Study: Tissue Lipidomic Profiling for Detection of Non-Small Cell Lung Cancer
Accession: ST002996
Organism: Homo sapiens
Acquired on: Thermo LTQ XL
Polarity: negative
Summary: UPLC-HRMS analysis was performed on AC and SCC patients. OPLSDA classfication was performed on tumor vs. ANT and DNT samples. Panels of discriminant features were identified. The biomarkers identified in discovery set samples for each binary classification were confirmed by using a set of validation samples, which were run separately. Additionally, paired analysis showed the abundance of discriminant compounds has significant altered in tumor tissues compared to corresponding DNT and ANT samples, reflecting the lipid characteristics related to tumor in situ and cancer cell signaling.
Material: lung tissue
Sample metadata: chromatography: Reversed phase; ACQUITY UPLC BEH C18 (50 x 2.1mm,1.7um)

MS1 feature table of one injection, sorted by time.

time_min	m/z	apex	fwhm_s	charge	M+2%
2.15	668.3940	2.1e5	12	-	-
2.15	876.5233	1.8e5	17	1	-
2.15	473.2826	1.6e5	19	-	-
2.15	337.2057	1.5e5	9	-	-
2.15	266.0881	1.5e5	15	-	-
2.15	816.5044	1.3e5	29	-	-
2.15	433.1130	1.3e5	7	-	-
2.15	419.2569	1.3e5	11	-	-
2.15	560.3366	1.2e5	5	-	-
2.15	712.4204	1.2e5	8	-	-
2.15	463.2895	1.2e5	5	-	-
2.15	672.3899	1.1e5	13	-	-
2.15	355.1585	1.1e5	9	-	-
2.15	728.4517	1.0e5	27	-	-
2.15	694.4086	1.0e5	7	-	-
2.15	592.3670	9.5e4	9	-	-
2.15	159.0553	8.4e4	31	-	-
2.15	403.2622	8.3e4	5	-	-
2.15	202.0614	7.8e4	9	-	-
2.15	205.0513	7.7e4	11	-	-
2.15	901.5257	7.5e4	11	-	-
2.15	470.1269	7.4e4	11	-	-
2.15	153.0295	7.3e4	18	-	-
2.15	204.9564	7.1e4	83	-	-
2.17	628.3990	6.5e5	11	1	-
2.17	777.4930	6.1e5	8	1	19
2.17	265.1479	5.9e5	19	1	-
2.17	795.5019	5.5e5	25	-	-
2.17	650.3831	5.5e5	7	1	-
2.17	782.4625	5.4e5	10	-	-
2.17	564.3735	4.7e5	15	-	-
2.17	856.5353	4.7e5	50	-	-
2.17	792.4824	4.6e5	10	1	-
2.17	640.3992	4.1e5	8	-	-
2.17	311.1689	4.0e5	10	-	-
2.17	836.5096	3.7e5	10	1	-
2.17	838.5240	3.5e5	18	1	-
2.17	858.5130	3.4e5	16	1	-
2.17	852.5066	3.4e5	10	-	-
2.17	654.4146	3.2e5	16	1	-
2.17	833.4983	3.1e5	11	1	-
2.17	622.4099	3.1e5	11	-	-
2.17	853.5221	2.8e5	7	-	-
2.17	626.3833	2.6e5	10	-	-
2.17	805.5169	2.4e5	25	-	-
2.17	638.3830	2.2e5	6	-	-
2.17	766.4671	2.2e5	9	-	-
2.17	654.3791	2.2e5	12	-	-
2.17	855.5244	2.1e5	12	-	-
2.17	670.4099	2.1e5	15	-	-
2.17	772.4784	1.9e5	13	-	-
2.17	505.3558	1.8e5	9	-	-
2.17	437.3042	1.8e5	6	-	-
2.17	884.5297	1.8e5	13	-	-
2.17	676.3979	1.7e5	7	-	-
2.17	486.3956	1.7e5	13	-	-
2.17	825.4885	1.7e5	10	-	-
2.17	885.5264	1.7e5	7	-	-
2.17	189.0568	1.6e5	16	-	-
2.17	902.5387	1.6e5	23	-	-
2.17	369.3012	1.4e5	9	-	-
2.17	806.4630	1.4e5	7	-	-
2.17	860.5289	1.4e5	28	-	-
2.17	574.3601	1.4e5	8	-	-
2.17	608.3935	1.3e5	10	-	-
2.17	321.2105	1.3e5	9	-	-
2.17	790.4632	1.3e5	13	-	-
2.17	189.0410	1.3e5	39	-	-
2.17	754.4666	1.2e5	6	-	-
2.17	799.4609	1.2e5	8	-	-
2.17	824.5094	1.2e5	10	-	-
2.17	427.2872	1.2e5	11	-	-
2.17	868.5370	1.1e5	23	-	-
2.17	170.0462	1.1e5	24	-	-
2.17	477.3042	1.1e5	7	-	-
2.17	297.1529	1.1e5	9	-	-
2.17	800.5090	1.1e5	15	-	-
2.17	682.4087	1.0e5	8	-	-
2.17	672.4247	1.0e5	8	-	-
2.17	397.3322	9.0e4	6	-	-
2.17	618.4142	8.8e4	15	-	-
2.17	511.3042	8.7e4	9	-	-
2.17	780.4470	8.5e4	9	-	-
2.17	872.4928	8.4e4	16	-	-
2.17	146.0448	8.1e4	10	-	-
2.17	142.0498	7.6e4	25	-	-
2.17	180.9723	7.2e4	78	-	-
2.18	856.4991	4.7e5	10	1	-
2.18	340.1298	3.1e5	23	-	-
2.18	851.5079	2.9e5	10	-	-
2.18	652.3987	2.8e5	8	-	-
2.18	255.2329	2.6e5	15	-	-
2.18	596.3937	2.4e5	13	1	-
2.18	309.1742	2.1e5	19	-	-
2.18	447.3481	1.7e5	7	-	-
2.18	774.4933	1.6e5	12	-	-
2.18	668.4302	1.5e5	9	-	-
2.18	756.4494	1.4e5	21	-	-
2.18	353.2007	1.3e5	11	-	-
2.18	278.0394	1.2e5	29	-	-
2.18	883.5145	1.2e5	11	-	-
2.18	369.1210	9.9e4	29	-	-
2.18	381.2316	9.6e4	15	-	-
2.18	248.0287	8.9e4	11	-	-
2.18	479.3373	8.4e4	16	-	-
2.20	471.3328	2.9e5	9	-	-
2.20	835.5099	2.3e5	9	-	-
2.20	531.3706	1.5e5	6	-	-
2.20	684.4250	1.4e5	19	-	-
2.20	311.1156	1.2e5	30	-	-
2.20	459.1294	1.1e5	5	-	-
2.20	212.0571	8.1e4	29	-	-
2.22	119.0237	5.2e5	283	-	-
2.22	115.9193	2.9e5	24	-	-
2.22	301.0848	2.3e5	31	-	-
2.22	281.2485	1.9e5	17	-	-
2.22	197.0659	1.2e5	39	-	-
2.22	216.0126	1.1e5	191	-	-
2.22	215.0567	8.9e4	15	-	-
2.22	951.5349	8.9e4	17	-	-
2.22	421.2267	8.5e4	16	-	-
2.24	505.3358	6.3e5	10	1	-
2.24	851.5493	5.0e5	21	1	-
2.24	231.9312	3.9e5	22	-	-
2.24	139.0058	3.4e5	22	-	-
2.24	207.0675	2.5e5	25	-	-
2.24	299.9190	1.1e5	74	-	-
2.24	227.0569	9.7e4	22	-	-
2.24	193.0511	8.5e4	76	-	-
2.24	110.0234	8.2e4	48	-	-
2.24	642.3832	7.8e4	15	-	-
2.24	116.9272	7.7e4	20	-	-
2.24	125.0231	7.5e4	22	-	-
2.26	224.8030	3.7e5	33	-	-
2.26	290.0689	3.7e5	37	-	-
2.26	180.8586	2.6e5	15	-	-
2.26	877.5649	2.5e5	29	-	-
2.26	558.3653	2.0e5	10	-	-
2.26	248.0822	1.8e5	24	-	-
2.26	323.0792	1.7e5	16	-	-
2.26	116.3267	1.4e5	9	-	-
2.26	488.3417	1.3e5	10	-	-
2.26	819.4891	1.3e5	14	-	-
2.26	577.3322	1.0e5	9	-	-
2.26	893.5564	9.1e4	22	-	-
2.26	936.5807	8.0e4	21	-	-
2.30	187.9410	2.4e5	22	-	-
2.30	465.2771	2.4e5	11	-	-
2.30	533.2916	1.8e5	14	1	-
2.30	531.3458	1.5e5	15	-	-
2.30	931.6173	1.4e5	10	-	-
2.30	495.3694	1.1e5	16	-	-
2.30	158.0812	9.5e4	85	-	-
2.30	206.8500	8.7e4	15	-	-
2.30	195.0304	8.5e4	32	-	-
2.30	215.8371	6.5e4	53	-	-
2.33	134.8934	4.1e5	12	-	-
2.33	212.8489	1.6e5	16	-	-
2.33	534.3568	1.3e5	16	-	-
2.33	182.8607	1.2e5	14	-	-
2.33	136.8904	1.2e5	10	-	-
2.33	360.7148	1.1e5	17	-	-
2.33	176.8579	9.9e4	18	-	-
2.33	209.8492	9.0e4	16	-	-
2.33	208.8480	8.5e4	18	-	-
2.33	265.0563	8.4e4	11	-	-
2.35	244.0672	6.4e5	23	-	-
2.35	508.3406	3.5e5	15	1	-
2.35	172.8291	2.9e5	15	-	-
2.35	226.8008	2.4e5	28	-	-
2.35	132.8666	2.2e5	32	-	-
2.35	469.0213	2.0e5	54	-	-
2.35	265.0735	2.0e5	25	-	-
2.35	177.8590	1.9e5	15	-	-
2.35	178.8581	1.7e5	15	-	-
2.35	174.8599	1.6e5	15	-	-
2.35	154.9975	1.1e5	11	-	-
2.35	894.5717	1.1e5	36	-	-
2.35	179.8593	9.4e4	14	-	-
2.35	307.0670	8.6e4	27	-	-
2.35	195.0501	8.5e4	21	-	-
2.35	214.0616	6.7e4	22	-	-
2.35	101.0230	6.1e4	11	-	-
2.37	454.3225	6.0e5	10	-	-
2.37	170.8322	5.1e5	18	-	-
2.37	876.5616	4.9e5	34	-	-
2.37	168.8352	3.6e5	16	-	-
2.37	129.0180	3.3e5	29	-	-
2.37	861.5690	2.9e5	28	-	-
2.37	785.4992	2.9e5	14	-	-
2.37	308.9842	2.3e5	19	-	-
2.37	836.5572	1.8e5	27	-	-
2.37	134.8638	1.3e5	32	-	-
2.37	187.0410	1.3e5	31	-	-
2.37	882.5515	1.3e5	52	-	-
2.37	441.3032	1.2e5	6	-	-
2.37	325.0950	1.1e5	10	-	-
2.37	457.2982	1.1e5	16	-	-
2.37	174.8279	1.0e5	16	-	-
2.37	115.0023	9.7e4	25	-	-
2.37	295.0838	9.7e4	22	-	-
2.37	136.8618	9.2e4	22	-	-
2.37	135.9698	9.0e4	20	-	-
2.37	295.2642	8.2e4	9	-	-
2.37	281.1047	6.4e4	12	-	-
2.37	532.1792	6.3e4	7	-	-
2.39	546.3697	3.9e5	8	-	-
2.39	158.9744	3.7e5	25	-	-
2.39	517.3548	2.1e5	8	-	-
2.39	111.0073	1.9e5	16	-	-
2.39	499.3086	1.6e5	7	-	-
2.39	557.3144	1.1e5	7	-	-
2.39	116.0340	9.9e4	26	-	-
2.39	318.7373	8.7e4	18	-	-
2.39	220.0622	7.9e4	53	-	-
2.39	935.5708	7.8e4	11	-	-
2.39	182.8557	6.6e4	11	-	-
2.39	227.0569	6.4e4	29	-	-
2.41	147.0552	1.2e5	182	-	-
2.41	950.5668	1.1e5	20	-	-
2.41	762.4942	1.1e5	27	-	-
2.41	550.2824	1.1e5	15	-	-
2.41	922.5310	8.5e4	22	-	-
2.41	142.0498	7.2e4	47	-	-
2.41	879.5785	5.9e4	17	-	-
2.41	837.5140	5.6e4	18	-	-
2.43	163.9072	1.1e5	45	-	-
2.43	593.4791	9.1e4	26	-	-
2.43	750.4721	7.2e4	10	-	-
2.43	197.8071	6.5e4	11	-	-
2.45	860.5653	6.5e5	28	-	-
2.45	788.5081	4.9e5	36	1	-
2.45	380.0866	7.0e4	14	-	-
2.45	145.0032	6.1e4	8	-	-
2.47	316.7391	1.3e5	43	-	-
2.47	260.0581	1.3e5	55	-	-
2.47	194.0352	7.9e4	47	-	-
2.47	362.7144	7.1e4	50	-	-
2.47	564.3728	7.1e4	11	-	-
2.47	900.5248	6.0e4	26	-	-
2.47	300.0887	5.7e4	15	-	-
2.49	746.4977	1.4e5	26	1	-
2.52	745.4863	7.0e4	21	-	-
2.52	656.4293	6.4e4	6	-	-
2.56	918.5741	3.7e5	43	-	-
2.56	920.5863	1.6e5	29	-	-
2.56	495.3150	1.5e5	10	-	-
2.56	758.4977	9.5e4	17	-	-
2.56	170.0714	8.3e4	55	-	-
2.56	866.5155	7.9e4	26	-	-
2.56	192.0305	6.6e4	12	-	-
2.57	772.5134	6.0e5	28	1	-
2.57	479.3201	4.1e5	17	1	-
2.57	561.3799	3.7e5	18	1	-
2.57	883.5550	6.3e4	40	-	-
2.59	446.3309	1.5e5	15	-	-
2.59	209.0661	7.9e4	45	-	-
2.59	151.0389	5.8e4	41	-	-
2.61	859.5541	5.0e5	28	-	-
2.61	133.0395	2.7e5	261	-	-
2.61	668.4303	2.6e5	13	1	-
2.61	889.5087	1.1e5	22	-	-
2.61	865.5086	9.8e4	24	-	-
2.63	580.3625	2.7e5	19	1	-
2.63	472.3466	1.0e5	8	-	-
2.63	219.0412	9.5e4	27	-	-
2.63	112.9875	6.7e4	20	-	-
2.65	900.5623	5.2e5	16	1	-
2.65	891.5219	3.0e5	24	1	-
2.65	919.5774	1.9e5	38	-	-
2.65	539.3590	1.8e5	11	1	-
2.65	904.5915	9.5e4	84	-	-
2.65	873.5122	9.3e4	8	-	-
2.65	146.9648	9.1e4	64	-	-
2.65	790.4875	8.5e4	9	-	-
2.65	921.5902	6.6e4	28	-	-
2.65	590.3828	6.3e4	27	-	-
2.65	123.0551	6.3e4	40	-	-
2.65	143.0701	6.0e4	39	-	-
2.65	694.4455	5.6e4	5	-	-
2.67	818.5193	1.9e5	30	-	-
2.67	666.4360	1.8e5	12	1	-
2.67	744.4831	1.6e5	22	-	-
2.67	834.5136	1.2e5	17	-	-
2.67	582.4146	1.1e5	16	-	-
2.67	158.0713	8.6e4	46	-	-
2.67	782.4985	7.5e4	26	-	-
2.67	191.0353	5.7e4	18	-	-
2.69	606.3783	1.0e5	19	-	-
2.69	518.3611	9.0e4	16	-	-
2.71	134.0459	6.4e4	35	-	-
2.71	897.5133	5.6e4	11	-	-
2.73	915.5240	1.6e5	47	-	-
2.73	819.5222	8.6e4	24	-	-
2.73	934.5355	8.2e4	15	-	-
2.77	692.4523	5.7e4	9	-	-
2.80	509.3304	2.2e5	14	1	-
2.80	680.4298	1.1e5	14	-	-
2.80	951.5361	6.6e4	21	-	-
2.82	118.0397	1.8e5	200	-	-
2.82	158.9775	6.1e4	36	-	-
2.82	297.2435	5.7e4	29	-	-
2.84	902.5774	2.8e5	46	-	-
2.84	159.0666	1.4e5	157	-	-
2.84	226.9780	1.0e5	40	-	-
2.84	800.5088	8.1e4	33	-	-
2.84	112.9883	7.3e4	27	-	-
2.84	634.4457	6.7e4	11	-	-
2.84	229.0250	6.2e4	37	-	-
2.84	163.0027	5.9e4	33	-	-
2.84	636.3762	5.6e4	7	-	-
2.86	327.2907	1.5e5	11	-	-
2.86	494.3623	8.0e4	11	-	-
2.86	209.0824	6.2e4	29	-	-
2.86	544.3774	5.6e4	9	-	-
2.88	591.3907	4.6e5	16	1	-
2.88	120.0554	1.6e5	66	-	-
2.88	112.9810	1.0e5	27	-	-
2.88	876.5244	9.3e4	24	-	-
2.88	236.0285	7.3e4	49	-	-
2.88	146.9600	6.0e4	12	-	-
2.90	116.0241	4.8e5	266	1	-
2.90	130.0398	4.0e5	204	-	-
2.90	134.0347	3.7e5	263	-	-
2.90	489.2531	2.3e5	11	1	-
2.90	132.0555	1.7e5	61	-	-
2.90	817.5066	1.0e5	30	-	-
2.90	808.5368	9.5e4	29	-	-
2.90	191.1070	9.2e4	157	-	-
2.90	431.2475	8.8e4	13	-	-
2.90	559.2166	7.8e4	8	-	-
2.92	121.0394	5.3e5	167	-	-
2.92	144.0555	2.8e5	63	-	-
2.92	106.0397	2.3e5	51	-	-
2.92	1124.9138	1.4e5	13	-	-
2.92	162.0662	1.1e5	162	-	-
2.94	148.0505	2.5e5	262	-	-
2.94	104.0240	1.2e5	40	-	-
2.94	168.0557	9.3e4	53	-	-
2.94	118.9912	8.1e4	40	-	-
2.96	903.5814	1.6e5	40	-	-
2.99	418.3456	1.4e5	15	-	-
2.99	197.9625	9.7e4	23	-	-
2.99	207.0504	7.9e4	51	-	-
3.03	142.0399	3.5e5	259	-	-
3.03	135.0551	9.2e4	53	-	-
3.03	887.5861	8.1e4	30	1	-
3.06	195.0242	9.4e4	15	-	-
3.06	154.9727	7.0e4	20	-	-
3.08	174.0663	1.1e5	182	-	-
3.08	864.5899	8.8e4	8	-	-
3.08	191.0565	5.6e4	37	-	-
3.12	157.0509	3.5e5	202	-	-
3.12	725.4251	1.6e5	20	-	-
3.12	223.0620	1.5e5	127	-	-
3.12	839.4868	1.4e5	6	-	-
3.12	916.5230	8.5e4	29	-	-
3.12	175.0252	6.5e4	43	-	-
3.12	151.0501	5.7e4	40	-	-
3.14	447.3481	4.4e5	9	1	-
3.14	283.2642	3.6e5	14	-	-
3.14	784.4833	3.5e5	17	-	-
3.14	678.4144	3.1e5	8	-	-
3.14	135.0188	2.9e5	45	-	-
3.14	777.4936	2.9e5	15	-	-
3.14	441.3390	2.6e5	11	1	-
3.14	168.8353	2.6e5	12	-	-
3.14	460.3467	2.4e5	10	-	-
3.14	531.3696	2.1e5	9	-	-
3.14	766.4727	1.8e5	14	-	-
3.14	464.3146	1.8e5	18	-	-
3.14	835.5154	1.6e5	14	-	-
3.14	201.0410	1.2e5	28	-	-
3.14	321.2105	1.1e5	17	-	-
3.14	740.4880	1.1e5	28	-	-
3.14	213.0412	1.1e5	38	-	-
3.14	139.0137	1.1e5	30	-	-
3.14	173.0347	1.0e5	43	-	-
3.14	429.3740	9.8e4	5	-	-
3.14	273.0608	8.2e4	57	-	-
3.14	237.0415	8.1e4	24	-	-
3.14	294.1797	7.7e4	37	-	-
3.14	165.0295	7.3e4	43	-	-
3.14	251.0573	6.7e4	20	-	-
3.16	227.0768	4.9e5	15	-	-
3.16	115.9193	4.6e5	14	-	-
3.16	533.3868	3.8e5	8	1	-
3.16	531.1738	3.7e5	14	-	-
3.16	301.0849	3.7e5	18	-	-
3.16	461.1446	3.5e5	10	-	-
3.16	802.4931	3.4e5	15	-	-
3.16	509.3308	3.2e5	11	1	-
3.16	826.4888	3.1e5	11	-	-
3.16	170.8323	3.0e5	16	-	-
3.16	841.5432	2.7e5	18	-	-
3.16	458.1451	2.7e5	10	-	-
3.16	132.8666	2.7e5	18	-	-
3.16	383.1895	2.7e5	12	-	-
3.16	479.3203	2.6e5	12	1	-
3.16	308.9843	2.6e5	19	-	-
